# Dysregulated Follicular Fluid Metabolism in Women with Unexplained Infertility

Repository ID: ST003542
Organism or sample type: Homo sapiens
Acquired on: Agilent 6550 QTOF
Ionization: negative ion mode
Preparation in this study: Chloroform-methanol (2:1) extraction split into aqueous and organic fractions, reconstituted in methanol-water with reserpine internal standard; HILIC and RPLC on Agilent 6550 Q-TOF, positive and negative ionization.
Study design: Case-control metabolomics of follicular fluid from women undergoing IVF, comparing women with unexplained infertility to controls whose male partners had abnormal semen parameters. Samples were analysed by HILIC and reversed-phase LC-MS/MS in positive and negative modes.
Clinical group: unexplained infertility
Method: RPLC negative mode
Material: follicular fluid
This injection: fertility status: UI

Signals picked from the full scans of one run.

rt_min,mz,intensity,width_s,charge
6.72,333.205,2.4e3,35,-
6.72,482.167,1.6e3,53,-
6.72,286.994,1.6e3,34,-
6.72,377.255,1.5e3,29,-
6.72,431.184,1.1e3,24,-
6.72,281.174,9.9e2,28,-
6.72,471.158,8.9e2,44,-
6.72,158.892,8.6e2,81,-
6.72,263.011,8.3e2,26,-
6.72,203.799,6.6e2,34,-
6.77,428.217,2.9e3,60,1
6.77,385.199,2.4e3,54,-
6.77,483.162,2.1e3,35,-
6.77,471.004,2.0e3,60,-
6.77,241.180,1.2e3,51,-
6.77,331.247,9.8e2,21,-
6.77,234.996,9.0e2,93,-
6.77,473.170,9.0e2,29,-
6.77,174.999,7.8e2,23,-
6.77,547.220,7.5e2,28,-
6.83,511.013,1.4e3,38,-
6.83,294.993,1.2e3,47,-
6.83,325.200,1.1e3,59,-
6.83,196.984,9.5e2,38,-
6.83,383.189,8.3e2,33,-
6.90,522.259,3.6e3,28,1
6.90,499.284,2.6e3,34,1
6.90,405.002,1.7e3,66,-
6.90,466.306,1.6e3,31,-
6.90,529.016,1.5e3,65,-
6.90,198.954,1.4e3,120,-
6.90,160.915,1.0e3,60,-
6.90,526.241,9.7e2,29,-
6.90,132.991,6.5e2,28,-
6.97,514.282,4.1e3,37,1
6.97,713.473,3.6e3,14,-
6.97,569.247,3.3e3,27,1
6.97,152.883,3.1e3,113,-
6.97,310.992,1.7e3,28,-
6.97,477.055,1.5e3,76,-
6.97,335.220,1.3e3,47,-
6.97,567.234,1.2e3,37,-
6.97,206.988,1.0e3,62,-
6.97,631.011,9.3e2,25,-
6.97,176.886,8.9e2,43,-
6.97,168.991,7.3e2,15,-
6.97,220.852,7.0e2,28,-
7.01,446.289,4.0e3,36,1
7.01,230.991,1.7e3,43,-
7.01,158.918,1.7e3,140,-
7.01,190.891,1.6e3,143,-
7.01,327.216,1.5e3,89,-
7.01,192.891,1.5e3,89,-
7.01,375.186,1.1e3,30,-
7.01,270.982,1.1e3,20,-
7.01,150.861,1.1e3,89,-
7.01,250.995,1.1e3,100,-
7.01,222.994,9.7e2,50,-
7.01,178.881,9.5e2,20,-
7.01,118.029,8.0e2,67,-
7.06,150.886,3.6e3,138,-
7.06,977.446,3.5e3,31,1
7.06,322.992,2.2e3,53,-
7.06,292.986,2.1e3,35,-
7.06,382.999,2.1e3,105,-
7.06,583.311,2.1e3,33,-
7.06,232.988,1.5e3,27,-
7.06,156.920,1.4e3,109,-
7.06,176.926,1.1e3,106,-
7.06,493.280,1.1e3,43,-
7.06,140.950,1.1e3,125,-
7.06,525.217,8.2e2,33,-
7.13,336.994,2.7e3,81,-
7.13,565.299,1.9e3,35,-
7.13,338.996,1.8e3,227,-
7.13,505.090,1.6e3,56,-
7.13,283.191,1.5e3,46,-
7.13,194.893,1.2e3,108,-
7.13,349.206,8.6e2,54,-
7.18,607.264,2.5e3,34,1
7.18,356.995,2.4e3,98,-
7.18,527.015,1.8e3,79,-
7.18,975.429,1.7e3,31,1
7.18,267.195,1.5e3,57,-
7.18,276.991,1.5e3,73,-
7.18,312.994,1.5e3,28,-
7.18,653.270,1.4e3,31,-
7.18,385.171,1.1e3,32,-
7.18,507.089,1.0e3,33,-
7.18,205.839,9.9e2,84,-
7.18,460.284,8.6e2,15,-
7.23,298.995,2.3e3,66,-
7.23,290.990,2.3e3,66,-
7.23,364.996,1.8e3,47,-
7.23,288.994,1.4e3,52,-
7.23,202.924,6.6e2,19,-
7.28,443.257,3.9e3,18,-
7.28,515.013,2.3e3,55,-
7.28,302.990,2.2e3,138,-
7.28,278.989,1.9e3,169,-
7.28,292.989,1.8e3,35,-
7.28,307.190,1.2e3,60,-
7.28,197.001,1.1e3,25,-
7.28,407.275,1.0e3,19,-
7.28,391.283,9.8e2,15,-
7.28,207.835,8.2e2,39,-
7.28,215.031,8.2e2,21,-
7.33,513.010,2.3e3,70,-
7.33,445.253,1.9e3,39,-
7.33,407.280,1.2e3,28,-
7.33,351.215,8.1e2,18,-
7.37,360.995,2.3e3,208,-
7.37,334.993,2.0e3,128,-
7.37,610.359,1.9e3,28,-
7.37,246.997,1.6e3,109,-
7.37,553.254,1.3e3,34,-
7.42,429.261,3.9e3,54,1
7.42,374.992,3.5e3,180,-
7.42,306.994,1.9e3,105,-
7.42,606.327,1.8e3,46,-
7.42,282.989,1.7e3,45,-
7.42,627.025,1.2e3,29,-
7.42,633.024,1.2e3,43,-
7.42,631.240,1.2e3,22,-
7.42,606.250,1.1e3,29,-
7.42,196.986,9.8e2,46,-
7.42,471.164,8.4e2,22,-
7.49,613.358,3.7e3,29,1
7.49,348.994,3.1e3,163,-
7.49,471.301,2.2e3,71,-
7.49,604.255,1.7e3,32,-
7.49,818.488,1.6e3,32,1
7.49,399.288,1.6e3,25,-
7.49,816.474,1.4e3,26,1
7.49,383.154,1.1e3,50,-
7.49,606.255,1.1e3,19,-
7.49,566.331,1.1e3,19,-
7.54,564.223,2.9e3,29,1
7.54,406.995,2.9e3,95,-
7.54,436.996,2.6e3,32,-
7.54,358.994,2.5e3,173,-
7.54,342.991,2.5e3,302,-
7.54,558.208,2.3e3,33,-
7.54,193.086,1.1e3,67,-
7.54,493.315,1.1e3,32,-
7.54,897.619,1.0e3,13,-
7.54,317.210,1.0e3,23,-
7.54,512.278,8.8e2,17,-
7.59,380.990,3.5e3,146,-
7.59,400.999,3.3e3,173,-
7.59,646.319,2.8e3,26,1
7.59,394.995,2.8e3,161,-
7.59,469.003,2.6e3,56,-
7.59,415.282,2.5e3,39,-
7.59,362.999,2.5e3,277,-
7.59,361.236,2.4e3,39,-
7.59,376.993,2.3e3,123,-
7.59,350.996,2.1e3,123,-
7.59,260.994,1.3e3,30,-
7.59,257.002,1.2e3,38,-
7.59,132.991,1.1e3,24,-
7.59,458.263,1.0e3,20,-
7.59,417.298,9.7e2,17,-
7.59,607.333,9.2e2,51,-
7.65,453.148,3.6e3,47,1
7.65,352.991,2.1e3,166,-
7.65,465.169,1.7e3,24,-
7.65,250.144,1.6e3,41,-
7.65,526.246,1.5e3,42,-
7.65,186.998,1.2e3,155,-
7.65,210.999,1.2e3,34,-
7.71,556.247,3.5e3,36,1
7.71,328.990,2.8e3,122,-
7.71,413.268,2.7e3,43,-
7.71,426.998,2.7e3,141,-
7.71,455.156,2.6e3,52,-
7.71,388.995,2.5e3,180,-
7.71,346.994,2.3e3,176,-
7.71,466.272,2.3e3,50,-
7.71,326.992,1.9e3,150,-
7.71,570.293,1.8e3,45,-
7.71,182.988,1.5e3,123,-
7.71,246.995,1.5e3,39,-
7.71,359.279,1.1e3,18,-
7.71,774.470,9.7e2,25,-
7.71,164.996,9.5e2,141,-
7.71,641.352,9.4e2,28,-
7.71,159.844,8.8e2,14,-
7.76,627.372,3.7e3,28,1
7.76,473.001,3.3e3,232,-
7.76,368.995,2.9e3,172,-
7.76,366.991,2.5e3,150,-
7.76,457.258,2.5e3,50,-
7.76,457.174,2.3e3,50,-
7.76,176.835,1.6e3,47,-
7.76,134.866,1.6e3,48,-
7.76,375.229,1.5e3,44,-
7.76,353.230,1.4e3,26,-
7.76,351.226,1.4e3,18,-
7.76,198.996,1.2e3,64,-
7.76,212.997,1.0e3,81,-
7.82,537.011,3.9e3,118,-
7.82,471.241,3.4e3,51,1
7.82,243.195,2.9e3,47,-
7.82,300.993,2.0e3,97,-
7.82,425.248,1.8e3,75,-
7.82,310.994,1.8e3,93,-
7.82,308.994,1.7e3,169,-
7.82,572.301,1.6e3,45,-
7.82,477.240,1.4e3,60,-
7.82,442.263,1.1e3,35,-
7.82,176.997,1.0e3,119,-
7.82,568.278,9.6e2,19,-
7.82,426.259,8.9e2,22,-
7.89,340.991,2.9e3,158,-
7.89,166.833,2.6e3,149,-
7.89,420.998,2.5e3,158,-
7.89,332.995,2.1e3,90,-
7.89,428.222,1.7e3,32,-
7.89,501.237,1.5e3,36,-
7.89,262.994,1.5e3,103,-
7.89,312.997,1.5e3,61,-
7.96,507.213,3.0e3,31,-
7.96,378.992,2.9e3,138,-
7.96,550.244,2.9e3,38,-
7.96,470.999,2.9e3,131,-
7.96,413.213,2.5e3,47,-
7.96,370.994,2.1e3,114,-
7.96,283.136,1.4e3,41,-
7.96,142.992,1.4e3,127,-
7.96,527.264,1.3e3,22,-
7.96,196.984,1.2e3,37,-
7.96,425.200,1.2e3,55,-
7.96,188.996,1.1e3,87,-
8.02,450.998,3.5e3,98,-
8.02,485.231,3.3e3,20,-
8.02,391.282,3.1e3,28,-
8.02,432.998,3.1e3,150,-
8.02,517.006,2.8e3,83,-
8.02,386.993,2.7e3,151,-
8.02,329.188,2.5e3,32,-
8.02,248.994,2.1e3,96,-
8.02,344.994,1.7e3,218,-
8.02,320.195,1.7e3,20,-
8.02,274.993,1.3e3,78,-
8.08,523.002,3.7e3,122,-
8.08,438.999,3.7e3,129,-
8.08,412.997,3.7e3,121,-
8.08,447.306,3.5e3,42,-
8.08,430.296,3.3e3,33,-
8.08,416.996,3.3e3,110,-
8.08,170.833,3.2e3,143,-
8.08,551.013,3.2e3,90,-
8.08,424.996,3.1e3,115,-
8.08,452.998,3.1e3,122,-
8.08,485.002,2.9e3,214,-
8.08,620.184,2.2e3,24,-
8.08,834.457,2.1e3,28,-
8.08,194.988,1.2e3,94,-
8.08,355.251,1.1e3,37,-
8.15,455.000,3.9e3,122,-
8.15,483.002,3.7e3,140,-
8.15,505.005,3.7e3,140,-
8.15,456.997,3.6e3,102,-
8.15,465.000,3.0e3,153,-
8.15,428.995,2.7e3,157,-
8.15,618.186,2.7e3,28,-
8.15,414.996,2.6e3,173,-
8.15,374.997,2.4e3,142,-
8.15,333.208,2.4e3,29,-
8.15,168.836,2.1e3,140,-
8.15,836.472,2.0e3,28,-
8.15,214.994,1.7e3,116,-
8.15,732.446,1.6e3,17,-
8.15,249.149,1.3e3,35,-
8.22,547.010,3.4e3,189,-
8.22,553.009,3.2e3,97,-
8.22,493.003,3.2e3,213,-
8.22,533.009,3.2e3,126,-
8.22,503.001,3.0e3,111,-
8.22,525.005,3.0e3,200,-
8.22,396.994,2.9e3,205,-
8.22,422.999,2.9e3,160,-
8.22,611.376,2.9e3,33,-
8.22,372.995,2.8e3,173,-
8.22,611.022,2.7e3,83,-
8.22,390.993,2.7e3,121,-
8.22,410.995,2.7e3,140,-
8.22,228.990,2.6e3,121,-
8.22,408.996,2.5e3,272,-
8.22,323.105,2.5e3,29,-
8.22,341.260,2.4e3,31,-
8.22,322.994,2.3e3,90,-
8.22,270.982,1.7e3,59,-
8.22,294.988,1.4e3,63,-
8.22,335.219,1.4e3,20,-
8.22,640.398,1.3e3,28,-
8.29,511.272,4.0e3,61,-
8.29,601.013,3.3e3,173,-
8.29,507.001,3.3e3,161,-
8.29,509.003,3.2e3,187,-
8.29,574.322,3.2e3,29,-
8.29,589.014,3.1e3,61,-
8.29,515.005,3.1e3,84,-
8.29,559.009,3.1e3,100,-
8.29,404.996,3.0e3,107,-
8.29,577.013,2.9e3,188,-
8.29,458.998,2.9e3,180,-
8.29,571.009,2.9e3,126,-
8.29,442.997,2.8e3,117,-
8.29,539.004,2.8e3,205,-
8.29,446.997,2.7e3,172,-
8.29,180.990,2.4e3,154,-
8.29,316.990,2.2e3,61,-
8.29,497.304,2.1e3,36,-
8.29,314.989,2.0e3,133,-
8.29,610.242,1.9e3,20,-
8.29,646.203,1.7e3,17,-
8.29,218.989,1.6e3,186,-
8.29,226.994,1.3e3,141,-
8.35,569.014,3.9e3,99,-
8.35,490.999,3.8e3,129,-
8.35,488.999,3.6e3,124,-
8.35,567.007,3.5e3,178,-
8.35,581.011,3.5e3,143,-
8.35,565.011,3.5e3,169,-
8.35,583.013,3.4e3,180,-
8.35,545.007,3.3e3,164,-
8.35,501.001,3.3e3,100,-
8.35,495.003,3.3e3,181,-
8.35,475.001,3.3e3,207,-
8.35,479.002,3.1e3,109,-
8.35,511.004,3.1e3,141,-
8.35,487.005,3.1e3,227,-
8.35,943.577,3.1e3,16,-
8.35,416.991,3.1e3,31,-
8.35,519.008,3.1e3,197,-
8.35,574.245,3.1e3,20,-
8.35,629.019,3.1e3,89,-
8.35,625.014,3.0e3,142,-
8.35,585.010,3.0e3,170,-
8.35,535.004,3.0e3,160,-
8.35,444.998,3.0e3,142,-
8.35,461.001,3.0e3,205,-
8.35,497.003,2.9e3,112,-
8.35,392.992,2.9e3,129,-
8.35,434.997,2.8e3,220,-
8.35,595.014,2.8e3,122,-
8.35,593.013,2.8e3,182,-
8.35,645.019,2.7e3,124,-
8.35,304.988,2.7e3,241,-
8.35,575.011,2.6e3,204,-
8.35,562.313,2.5e3,27,-
8.35,230.987,2.4e3,116,-
8.35,653.017,2.4e3,188,-
8.35,384.995,2.4e3,181,-
8.35,287.222,2.3e3,36,-
8.35,983.587,2.0e3,16,-
8.35,236.991,1.7e3,74,-
8.35,276.993,1.7e3,110,-
8.35,231.003,1.6e3,88,-
8.35,163.000,1.5e3,124,-
8.35,644.202,1.5e3,17,-
8.35,699.027,1.5e3,41,-
8.35,333.115,1.5e3,20,-
8.35,256.990,1.4e3,43,-
8.35,222.997,1.3e3,47,-
8.35,379.245,1.2e3,36,-
8.44,587.012,4.0e3,165,-
8.44,462.998,3.8e3,91,-
8.44,468.997,3.6e3,89,-
8.44,531.007,3.6e3,126,-
8.44,579.013,3.4e3,102,-
8.44,541.006,3.4e3,187,-
8.44,672.215,3.4e3,15,-
8.44,529.005,3.3e3,112,-
8.44,599.011,3.3e3,95,-
8.44,477.003,3.2e3,185,-
8.44,343.227,3.1e3,44,-
8.44,513.004,3.1e3,83,-
8.44,573.009,3.1e3,177,-
8.44,527.005,3.0e3,178,-
8.44,591.013,2.8e3,188,-
8.44,521.000,2.8e3,78,-
8.44,633.017,2.8e3,156,-
8.44,561.008,2.8e3,143,-
8.44,661.024,2.6e3,70,-
8.44,354.995,2.6e3,126,-
8.44,463.305,2.5e3,32,-
8.44,649.019,2.4e3,157,-
8.44,957.593,2.4e3,15,-
8.44,993.594,2.4e3,16,-
8.44,402.993,2.4e3,97,-
8.44,667.022,2.2e3,77,-
8.44,405.263,2.1e3,50,-
8.44,677.023,1.9e3,120,-
8.44,280.992,1.9e3,100,-
8.44,257.211,1.8e3,23,-
8.44,290.991,1.6e3,20,-
8.44,224.996,1.6e3,175,-
